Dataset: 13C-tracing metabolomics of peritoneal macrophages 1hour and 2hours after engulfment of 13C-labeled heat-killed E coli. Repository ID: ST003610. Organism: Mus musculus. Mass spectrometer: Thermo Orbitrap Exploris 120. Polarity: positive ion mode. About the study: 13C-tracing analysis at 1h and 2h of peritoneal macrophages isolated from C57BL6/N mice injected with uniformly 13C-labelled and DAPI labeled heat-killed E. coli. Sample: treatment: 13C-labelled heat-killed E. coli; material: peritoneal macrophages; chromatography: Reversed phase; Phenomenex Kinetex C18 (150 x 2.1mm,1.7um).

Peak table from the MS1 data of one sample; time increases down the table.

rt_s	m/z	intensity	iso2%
36	150.014	1.2e5	-
36	295.932	1.1e5	-
36	305.001	8.5e4	-
37	140.904	8.1e5	-
37	289.945	7.3e5	-
37	238.863	5.6e5	-
37	178.009	3.7e5	-
37	287.900	3.7e5	-
37	105.111	3.5e5	-
37	185.960	2.2e5	-
37	516.724	2.2e5	-
37	171.982	1.8e5	-
37	229.942	1.7e5	-
37	364.829	1.6e5	-
37	407.859	1.2e5	-
37	166.934	1.1e5	-
37	349.900	1.0e5	-
37	494.742	1.0e5	-
37	80.050	1.0e5	-
37	380.821	9.4e4	-
37	311.927	9.1e4	-
37	459.779	9.0e4	-
37	297.968	8.9e4	-
37	164.128	8.7e4	-
37	418.777	7.4e4	-
37	360.819	7.3e4	-
37	104.071	2.7e5	-
37	278.881	2.5e5	-
37	409.904	2.3e5	-
37	462.806	2.0e5	-
37	121.065	1.8e5	-
37	214.006	1.5e5	-
37	520.765	1.4e5	-
37	120.066	1.2e5	-
37	100.989	8.0e4	-
37	305.919	7.4e4	-
37	398.840	7.0e4	-
37	420.822	6.6e4	-
37	464.803	6.3e4	-
37	638.680	6.3e4	-
